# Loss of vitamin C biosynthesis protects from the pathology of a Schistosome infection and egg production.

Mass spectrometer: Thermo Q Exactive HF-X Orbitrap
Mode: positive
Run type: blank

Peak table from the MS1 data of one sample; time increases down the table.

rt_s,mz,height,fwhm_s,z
324,204.123,5.5e5,13,-
324,466.533,1.5e5,13,-
324,150.976,1.2e5,10,-
324,695.357,1.1e5,16,-
324,225.097,1.0e5,10,-
324,131.081,9.5e4,15,-
324,238.936,7.8e4,6,-
324,646.781,6.9e4,5,-
324,113.107,6.8e4,36,-
324,170.117,5.9e4,11,-
324,158.117,4.8e4,7,-
325,146.980,3.0e5,15,-
325,163.968,1.5e5,7,-
325,369.121,1.1e5,17,-
325,334.965,1.0e5,9,-
325,291.085,1.0e5,8,-
325,368.020,1.0e5,11,-
325,307.063,9.6e4,9,-
325,260.925,9.5e4,8,-
325,208.074,9.2e4,9,-
325,520.798,7.6e4,6,-
325,512.837,6.4e4,6,-
325,119.083,6.2e4,6,-
326,206.991,9.6e5,40,-
326,118.062,2.5e5,6,-
326,488.848,2.1e5,9,-
326,86.082,1.2e5,9,-
326,746.782,1.0e5,8,-
326,411.908,1.0e5,9,-
326,414.320,7.8e4,11,-
326,179.063,7.2e4,16,-
326,82.065,6.9e4,15,-
326,174.905,6.7e4,8,-
327,156.933,1.2e6,13,-
327,290.876,5.6e5,11,-
327,510.842,2.7e5,8,-
327,644.785,2.3e5,8,-
327,526.816,2.2e5,10,-
327,262.201,1.5e5,15,-
327,346.331,1.3e5,15,-
327,226.180,1.2e5,8,-
327,309.912,1.2e5,6,-
327,276.899,1.1e5,10,-
327,354.904,1.1e5,10,-
327,102.034,1.1e5,13,-
327,150.025,1.0e5,8,-
327,115.086,8.8e4,16,-
327,132.110,8.1e4,16,-
327,137.071,7.8e4,10,-
327,109.101,6.5e4,16,-
329,140.959,1.3e6,13,-
329,274.902,1.2e6,13,-
329,258.929,9.0e5,13,-
329,104.053,6.4e5,10,-
329,167.048,5.4e5,32,-
329,151.061,5.3e5,19,-
329,258.021,4.7e5,14,-
329,152.054,4.3e5,10,-
329,181.985,3.3e5,9,-
329,102.055,3.0e5,17,-
329,376.898,2.8e5,10,-
329,408.846,2.6e5,11,-
329,80.049,2.6e5,29,-
329,306.850,1.6e5,10,-
329,240.961,1.6e5,6,-
329,386.855,1.5e5,9,-
329,606.818,1.5e5,8,-
329,150.054,1.4e5,6,-
329,472.874,1.3e5,9,-
329,762.755,1.1e5,8,-
329,200.004,9.3e4,16,-
329,368.028,8.4e4,8,-
329,485.989,8.3e4,11,-
329,528.812,8.0e4,8,-
329,197.959,7.4e4,9,-
329,132.107,7.2e4,17,-
330,392.872,4.0e5,10,-
330,172.907,3.5e5,13,-
330,293.938,2.1e5,11,-
330,148.096,1.9e5,11,-
330,504.824,1.8e5,11,-
330,622.794,1.7e5,9,-
330,252.921,1.7e5,6,-
330,288.982,1.5e5,10,-
330,494.868,1.5e5,9,-
330,172.152,1.4e5,6,-
330,411.168,1.3e5,7,-
330,628.812,1.3e5,9,-
330,150.092,1.1e5,8,-
330,277.960,1.1e5,10,-
330,158.931,8.9e4,6,-
330,660.760,8.9e4,8,-
330,207.078,7.5e4,23,-
331,309.126,9.6e5,9,-
331,513.001,4.2e5,7,-
331,391.071,2.9e5,9,-
331,199.038,2.8e5,34,-
331,429.087,2.5e5,7,-
331,217.118,2.5e5,7,-
331,187.107,2.4e5,11,-
